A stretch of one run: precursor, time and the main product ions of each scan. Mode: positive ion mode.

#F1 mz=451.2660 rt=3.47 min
mz,intensity
451.266,100
449.250,27
449.230,25
432.268,11
435.277,11
167.073,10
183.089,9
449.163,9
193.042,9
417.235,9
397.206,8
292.076,8
389.175,8
257.094,8
295.233,7
263.165,7
335.142,7
125.059,7
212.134,7
267.171,7
332.193,7
307.149,7
166.124,7
181.084,7
209.122,7
241.208,7
349.167,6
163.077,6
251.126,6
432.243,6
286.112,6
139.074,6
327.755,6
198.113,6
396.287,6
303.066,6

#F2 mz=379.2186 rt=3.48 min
mz,intensity
379.222,100
197.081,29
279.134,16
377.234,13
377.156,13
363.178,11
155.072,11
222.099,11
163.083,11
245.133,9
180.074,9
377.198,9
170.083,9
254.101,9
359.167,8
161.057,8
189.114,8
209.077,8
343.270,8
137.064,8
179.148,8
119.050,8
163.041,8
199.114,8
313.103,8
312.123,8
178.069,7
147.041,7
151.074,7
337.114,7
205.124,7
327.124,7
121.066,7
281.142,6
149.097,6
203.150,6

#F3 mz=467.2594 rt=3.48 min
mz,intensity
467.258,100
465.246,37
249.181,14
251.136,12
205.095,11
267.114,11
449.258,10
379.220,9
93.037,9
393.186,9
133.089,9
452.270,9
249.153,9
177.063,8
223.095,8
261.172,8
351.181,8
279.151,8
179.070,7
99.048,7
119.088,7
206.061,7
167.109,7
221.057,7
177.126,6
189.129,6
449.200,6
352.180,6
173.099,6
308.147,6
351.294,6
165.091,6
215.066,6
239.144,6
163.082,6
209.076,6

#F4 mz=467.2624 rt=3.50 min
mz,intensity
467.264,100
465.254,48
351.179,19
251.127,10
121.104,10
167.067,10
451.302,10
209.121,10
163.107,9
393.181,8
449.250,8
409.249,8
181.082,8
226.162,8
241.113,8
356.033,7
365.233,7
365.177,7
211.092,7
307.156,7
326.181,6
165.128,6
287.238,6
383.108,6
282.219,6
465.200,6
165.091,6
349.161,6
465.112,6
312.220,5
351.268,5
254.145,5
235.099,5
286.149,5
305.142,5
242.132,5

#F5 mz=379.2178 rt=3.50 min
mz,intensity
379.218,100
377.195,54
167.075,24
377.167,20
203.069,18
295.166,16
359.072,16
144.092,16
197.079,16
221.080,15
209.083,15
182.078,14
235.170,14
176.134,14
207.135,14
209.154,14
278.104,14
237.070,13
147.121,13
325.998,13
197.120,13
210.094,13
235.102,13
319.229,13
233.157,13
184.140,12
243.176,12
321.172,12
95.090,11
145.101,11
298.079,11
323.098,11
344.110,11
344.249,11
363.176,10
359.139,10

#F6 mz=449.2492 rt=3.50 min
mz,intensity
449.244,100
211.132,44
391.209,38
251.121,33
447.238,31
191.070,30
233.085,28
317.073,26
433.257,26
238.083,25
432.256,25
168.078,25
275.195,25
447.198,25
249.121,23
266.116,23
252.928,23
166.087,22
376.271,22
173.060,21
225.112,20
267.126,20
363.173,20
430.111,20
340.236,20
302.162,20
165.115,19
152.078,18
252.068,18
134.094,18
195.112,17
235.134,17
243.060,17
305.160,17
223.056,17
147.085,16

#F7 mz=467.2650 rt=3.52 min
mz,intensity
467.262,100
465.249,48
251.127,19
265.137,16
465.211,16
379.211,14
333.198,13
372.223,12
430.202,12
347.161,11
252.129,11
400.086,10
375.119,10
167.069,10
246.031,10
335.226,10
290.147,9
111.041,9
235.115,9
451.288,9
367.262,9
267.156,9
169.119,9
194.073,9
299.127,8
269.138,8
263.128,8
393.178,8
181.122,8
187.113,8
207.062,8
351.182,8
185.077,7
253.172,7
325.160,7
147.080,7

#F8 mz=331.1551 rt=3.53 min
mz,intensity
149.058,100
150.061,31
275.205,24
228.077,23
231.062,22
139.122,22
285.090,21
168.090,21
167.073,20
253.087,19
287.125,18
225.090,18
195.096,17
107.048,17
235.128,17
329.129,16
93.067,16
157.069,16
276.201,15
109.026,15
135.121,14
239.075,14
288.129,14
296.197,14
183.107,13
269.095,13
202.164,12
293.217,12
171.113,12
311.223,12
249.155,11
196.047,10
239.119,10
277.106,10
211.109,10
238.026,9

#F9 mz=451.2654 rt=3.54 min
mz,intensity
451.267,100
449.250,24
271.135,8
433.255,7
235.096,7
164.086,7
192.081,7
249.119,7
207.100,6
173.116,6
290.115,6
313.234,6
349.207,6
279.136,6
300.177,6
401.105,6
432.211,6
141.090,6
177.092,6
166.095,6
192.097,6
214.106,6
225.112,6
304.085,6
251.122,5
176.121,5
161.094,5
391.265,5
239.119,5
177.111,5
262.128,5
282.105,5
109.104,5
288.095,5
233.078,5
267.084,5

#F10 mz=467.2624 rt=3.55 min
mz,intensity
467.257,100
465.249,70
251.127,31
465.202,14
266.148,13
279.202,12
191.108,11
263.135,10
281.136,10
275.087,10
392.211,10
449.242,10
278.179,9
267.156,9
184.111,9
224.122,9
206.124,9
448.253,9
119.086,9
177.095,8
194.126,8
282.139,8
422.225,8
448.200,8
289.184,8
166.070,8
207.110,8
110.064,8
251.067,8
325.168,8
447.226,8
167.112,8
127.042,8
167.068,8
288.166,7
369.253,7

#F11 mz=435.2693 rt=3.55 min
mz,intensity
435.265,100
433.250,40
165.094,23
419.280,22
251.121,19
417.228,19
417.259,18
169.120,18
233.080,17
399.240,17
397.258,16
217.154,15
167.073,15
264.125,15
133.066,14
249.118,14
219.108,14
383.254,14
392.189,14
109.061,14
217.196,13
214.134,12
225.106,12
251.070,12
194.123,12
275.128,12
281.105,12
313.166,11
154.978,11
261.129,11
347.184,11
419.221,11
268.061,11
277.097,11
353.193,11
135.078,11

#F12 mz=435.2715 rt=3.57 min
mz,intensity
249.144,100
399.228,71
125.097,60
246.146,59
293.212,57
433.262,57
361.140,52
88.039,52
238.099,49
245.102,49
417.238,48
170.139,47
132.025,45
265.146,45
277.046,45
109.062,42
417.259,42
171.117,41
176.101,41
377.228,41
251.138,41
404.120,41
433.195,41
418.256,40
319.197,40
245.130,39
296.059,38
181.048,37
121.062,37
237.115,37
403.135,37
307.186,36
171.062,35
193.121,35
433.098,35
317.171,34

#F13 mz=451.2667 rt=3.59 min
mz,intensity
451.268,100
449.252,31
433.250,8
177.055,6
435.232,5
265.140,5
336.689,4
245.138,4
185.116,4
349.187,4
321.162,4
218.101,4
95.051,4
223.060,4
249.152,4
123.038,3
167.107,3
105.072,3
224.108,3
210.088,3
267.161,3
317.171,3
121.104,3
123.122,3
391.220,3
305.184,3
205.086,3
233.132,3
293.138,3
167.086,3
181.053,3
365.122,3
351.175,3
132.107,3
139.043,3
197.117,3

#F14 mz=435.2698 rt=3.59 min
mz,intensity
435.266,100
307.171,33
308.171,31
433.224,25
203.074,17
377.221,13
417.221,10
263.119,10
392.243,10
200.111,9
289.154,9
251.118,9
223.093,9
107.050,9
402.216,9
399.257,9
161.132,8
133.056,8
225.096,8
148.063,8
107.092,8
123.072,8
175.048,8
194.125,8
399.215,8
221.084,8
432.253,8
357.206,8
415.161,8
131.054,7
332.199,7
197.071,7
215.108,7
254.179,7
277.108,7
109.068,7

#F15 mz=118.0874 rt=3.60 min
mz,intensity
118.085,100
91.059,14
109.066,8

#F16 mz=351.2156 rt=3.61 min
mz,intensity
351.217,100
349.197,35
211.134,7
334.215,7
181.086,6
120.079,6
253.154,4
95.085,4
333.209,4
193.125,4
229.120,4
271.215,4
149.101,4
289.213,4
201.127,4
264.119,4
189.132,3
128.075,3
336.793,3
246.160,3
165.125,3
291.133,3
171.111,3
349.242,3
305.221,3
251.164,2
167.074,2
231.130,2
236.126,2
308.231,2
311.107,2
181.050,2
317.220,2
275.168,2
349.264,2
171.064,2

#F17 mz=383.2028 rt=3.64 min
mz,intensity
383.205,100
123.040,48
365.241,32
193.088,29
381.219,24
167.073,23
364.210,23
363.208,21
97.093,21
241.149,19
252.069,18
366.196,17
381.183,17
209.083,17
227.148,17
258.136,17
381.154,17
155.111,16
127.113,16
263.089,16
365.191,16
291.111,15
181.065,15
141.096,14
221.155,14
239.139,14
341.197,14
347.235,14
279.189,14
146.065,13
293.104,13
169.085,13
355.071,13
198.114,13
226.124,13
235.136,13

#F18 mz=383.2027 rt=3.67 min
mz,intensity
383.201,100
381.225,92
381.188,38
121.104,28
196.113,27
342.131,26
260.094,25
265.155,25
321.086,25
142.088,24
194.093,24
363.211,24
365.238,23
221.159,23
237.097,23
367.269,22
214.116,22
222.155,21
285.126,20
215.129,20
322.120,20
255.154,19
213.092,19
287.153,19
124.043,18
202.118,18
351.208,17
183.111,17
251.085,17
225.114,16
309.197,16
251.126,16
123.082,16
324.190,15
101.061,14
285.184,14

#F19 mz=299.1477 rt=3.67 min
mz,intensity
107.052,100
133.065,71
299.147,64
257.246,53
177.092,35
225.082,24
281.173,20
223.177,20
259.089,20
258.253,19
241.238,19
186.159,18
253.124,18
211.078,17
126.106,17
247.179,16
245.154,15
253.077,14
297.118,14
113.098,13
191.103,13
239.229,13
169.119,13
285.077,13
295.773,13
297.238,12
161.133,12
216.142,11
227.105,11
235.129,11
211.179,9
215.146,9
283.114,8
235.153,7
109.099,6

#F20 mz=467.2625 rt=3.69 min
mz,intensity
467.260,100
465.246,34
165.096,20
309.165,14
263.163,10
239.143,10
151.078,9
409.223,9
131.051,8
349.160,8
352.181,8
430.266,8
291.158,8
283.156,8
253.119,7
109.060,7
149.099,7
225.168,7
333.205,7
183.137,7
308.171,7
309.131,7
166.095,7
147.078,7
148.057,7
267.140,7
337.114,7
183.092,6
285.096,6
251.124,6
288.161,6
382.192,6
429.250,6
123.047,6
451.209,6
411.251,5

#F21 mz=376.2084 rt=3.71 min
mz,intensity
258.114,100
341.247,62
313.207,47
349.206,45
181.124,43
229.124,39
359.203,38
268.218,37
267.206,37
374.202,36
246.140,35
259.198,34
95.082,32
235.167,32
292.165,31
314.217,30
159.125,27
193.126,27
267.091,27
329.131,27
187.089,26
121.068,26
233.150,26
360.200,26
212.107,24
293.211,24
316.205,24
143.106,24
171.080,23
173.096,22
343.082,22
357.200,22
256.190,22
309.117,22
337.173,22
373.172,22

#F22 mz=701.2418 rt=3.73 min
mz,intensity
181.051,100
343.106,23
199.061,13
182.054,10
325.094,7

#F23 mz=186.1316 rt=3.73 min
mz,intensity
186.132,100
163.118,37
125.063,27
167.105,25
153.059,22
128.947,21
181.120,19
146.074,16
142.994,15
164.082,4

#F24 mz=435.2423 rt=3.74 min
mz,intensity
433.257,100
433.221,98
177.052,84
317.176,73
417.263,68
279.089,66
417.247,64
86.063,61
351.181,59
155.104,58
419.200,56
237.084,56
319.197,50
126.060,49
325.258,49
183.140,48
173.099,46
307.181,46
304.202,44
105.068,44
381.164,43
433.188,43
300.119,42
174.120,41
347.218,41
419.023,41
180.075,40
266.980,40
363.182,40
419.228,40
187.135,39
246.131,39
181.052,38
191.116,37
219.159,37
229.121,37

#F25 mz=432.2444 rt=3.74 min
mz,intensity
293.218,100
249.150,70
197.121,47
397.227,47
413.228,44
375.213,43
96.095,43
165.066,43
221.080,42
173.122,39
311.230,38
345.055,38
175.105,37
211.098,36
281.063,35
297.166,35
155.105,33
181.049,33
237.091,33
208.139,32
343.238,32
397.274,32
371.153,32
214.077,31
310.118,31
223.050,31
261.220,31
107.086,30
109.100,30
147.116,30
174.097,30
255.090,30
316.180,30
388.269,30
239.092,29
295.224,29

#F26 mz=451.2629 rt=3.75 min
mz,intensity
451.268,100
449.245,37
431.237,12
299.091,11
335.188,10
287.151,10
300.104,9
165.091,9
267.164,9
252.127,8
236.133,7
261.138,7
235.110,6
207.102,6
123.084,6
110.072,5
175.119,5
297.039,5
139.113,5
195.101,5
218.121,5
389.225,5
97.063,5
335.149,5
434.724,5
161.058,5
176.114,5
245.158,5
307.170,4
434.192,4
251.099,4
406.313,4
424.175,4
311.094,4
233.116,4
292.166,4

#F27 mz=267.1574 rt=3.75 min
mz,intensity
249.152,100
175.113,89
249.184,84
162.022,76
125.078,62
151.070,61
193.116,60
109.099,59
250.153,58
151.109,56
231.142,56
223.125,50
185.160,45
193.154,44
105.039,43
251.166,36
129.054,14

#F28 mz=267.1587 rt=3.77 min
mz,intensity
179.121,100
187.094,83
113.061,66
205.072,65
203.040,64
194.165,59
149.113,57
184.073,57
245.002,55
225.219,52
209.154,51
249.153,49
230.134,48
261.095,48
231.153,47
191.105,30
189.142,23
210.116,12

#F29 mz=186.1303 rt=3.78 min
mz,intensity
163.116,100
169.099,55
181.957,33
181.131,28
127.074,23
164.955,20
163.911,10

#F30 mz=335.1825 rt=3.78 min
mz,intensity
94.077,100
333.175,87
327.099,83
169.125,78
316.124,77
99.078,76
167.073,74
209.153,73
245.150,67
189.120,66
299.152,66
316.243,56
329.194,56
317.226,53
152.048,49
201.149,49
202.112,49
216.123,49
262.174,49
285.094,49
318.222,49
281.079,44
192.142,41
311.200,41
319.221,38
316.173,30
331.843,21
275.290,13

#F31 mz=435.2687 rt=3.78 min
mz,intensity
435.265,100
433.237,56
107.084,16
189.122,16
335.228,15
136.058,14
417.281,14
231.140,13
278.123,13
165.093,13
294.144,12
308.175,12
311.234,12
187.091,12
382.248,11
193.086,11
342.250,11
217.117,10
237.184,10
400.216,10
149.083,10
289.111,10
222.099,10
247.147,10
211.143,10
316.097,10
398.234,10
388.268,10
187.113,10
191.147,10
332.114,10
401.192,10
177.082,9
209.097,9
245.126,9
377.250,9

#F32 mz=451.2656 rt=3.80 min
mz,intensity
451.266,100
449.249,35
449.215,16
184.074,12
393.220,11
204.079,9
391.219,8
217.153,8
251.133,8
433.230,7
433.252,7
100.115,6
200.136,6
370.671,6
209.080,6
287.178,6
95.088,6
227.093,6
335.192,6
199.038,6
166.068,6
233.158,6
420.214,6
283.068,5
230.085,5
377.233,5
304.093,5
147.113,5
264.139,5
165.060,5
159.078,5
415.258,5
181.084,5
213.083,5
191.108,5
127.076,5

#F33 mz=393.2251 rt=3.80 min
mz,intensity
393.228,100
391.213,61
227.177,13
356.227,12
149.128,12
375.217,11
347.199,11
377.201,11
373.211,10
307.062,10
99.044,10
111.082,9
241.115,9
245.201,9
95.088,9
195.057,9
223.066,9
391.157,9
135.120,8
181.048,8
278.224,8
279.160,8
275.165,8
205.013,7
107.088,7
167.075,7
221.082,7
189.101,7
277.143,7
287.114,7
356.197,7
269.117,6
143.109,6
315.229,6
169.085,6
373.146,6

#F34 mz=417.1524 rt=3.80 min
mz,intensity
191.072,100
167.068,65
181.050,41
165.054,40
231.132,39
173.063,34
401.222,32
209.082,31
312.110,29
147.044,27
167.108,25
276.086,25
379.207,24
415.220,24
311.240,24
163.078,23
285.078,23
373.207,23
397.162,23
231.101,23
257.151,23
169.067,22
183.105,22
190.066,21
352.090,21
381.230,21
153.135,21
243.171,20
313.182,20
233.083,20
263.128,19
399.212,19
400.154,19
289.075,19
232.060,18
95.087,18

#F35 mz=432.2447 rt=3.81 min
mz,intensity
432.239,100
281.143,38
286.109,36
185.081,36
125.094,32
305.125,28
181.108,25
392.163,25
142.094,24
166.088,23
252.158,23
96.095,23
385.123,23
199.098,22
201.084,22
243.115,21
231.140,21
225.112,21
414.199,21
415.166,20
262.079,20
203.068,19
156.106,19
213.124,19
291.209,18
190.065,18
390.220,18
351.215,18
177.051,18
265.137,17
379.252,17
396.269,17
167.063,17
173.122,17
157.104,17
313.203,16

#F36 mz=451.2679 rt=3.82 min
mz,intensity
451.271,100
449.254,45
393.225,13
251.127,11
413.279,11
137.060,8
333.171,7
431.226,7
253.142,6
263.169,6
91.056,6
267.034,6
431.278,6
181.051,5
433.258,5
266.106,5
237.104,5
273.118,5
172.094,5
337.112,5
125.063,5
252.132,5
435.305,5
387.221,5
269.089,5
355.140,5
432.262,5
155.103,4
279.150,4
291.101,4
323.184,4
356.280,4
113.092,4
276.157,4
321.139,4
238.156,4

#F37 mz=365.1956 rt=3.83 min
mz,intensity
365.193,100
265.138,24
347.196,22
363.234,18
163.112,17
168.069,17
263.116,17
85.066,16
165.093,16
347.223,16
159.080,16
137.062,15
104.109,15
156.111,15
236.160,15
233.116,15
363.144,15
123.120,14
147.083,14
233.149,14
242.004,14
167.071,13
222.152,13
305.164,13
292.201,12
184.077,12
171.119,12
209.120,12
277.223,12
284.098,12
363.180,12
208.138,11
244.069,11
263.089,11
189.113,11
202.090,10

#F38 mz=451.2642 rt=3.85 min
mz,intensity
451.266,100
449.248,31
433.255,10
431.240,10
185.079,9
432.240,7
335.190,7
95.048,6
167.115,6
434.265,6
231.126,5
293.213,5
449.189,5
109.064,5
278.143,5
293.191,5
189.114,5
323.144,5
373.108,5
415.181,4
111.083,4
249.067,4
351.112,4
245.139,4
289.161,4
297.071,4
364.225,4
304.191,4
115.072,4
249.150,4
279.154,4
401.228,4
285.117,4
191.103,4
221.074,4
385.215,4

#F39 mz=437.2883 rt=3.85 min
mz,intensity
437.289,100
435.242,24
435.278,17
435.196,6
206.115,6
278.038,5
258.121,5
306.153,4
419.244,4
225.059,4
363.236,4
195.130,3
168.107,3
198.071,3
388.200,3
168.042,3
249.143,3
399.256,3
154.095,3
267.127,3
401.218,3
251.124,3
156.076,3
163.116,3
178.119,3
253.150,3
265.136,3
297.204,3
313.236,3
169.098,3
249.018,3
273.114,3
277.202,2
279.159,2
375.213,2
419.313,2

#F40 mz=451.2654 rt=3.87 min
mz,intensity
451.265,100
449.253,44
251.165,37
433.248,12
393.227,9
251.126,9
275.211,8
225.113,7
265.154,7
187.100,7
417.270,7
252.168,6
337.187,6
405.195,6
297.182,5
165.098,5
185.084,5
169.106,5
261.147,5
292.188,5
331.131,5
279.174,5
305.088,5
307.097,5
196.054,5
151.108,5
171.116,5
203.066,5
321.147,5
287.187,4
292.153,4
378.214,4
267.094,4
435.265,4
109.064,4
299.090,4

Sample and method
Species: Homo sapiens
Mass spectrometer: maXis
Study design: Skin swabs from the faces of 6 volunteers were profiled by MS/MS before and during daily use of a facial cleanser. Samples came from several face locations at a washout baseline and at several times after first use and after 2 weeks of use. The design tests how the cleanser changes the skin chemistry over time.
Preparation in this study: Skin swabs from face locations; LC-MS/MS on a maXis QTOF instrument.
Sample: material: facial skin swab; time: end of washout, week 4; treatment: no cleanser (washout, water only)
Title: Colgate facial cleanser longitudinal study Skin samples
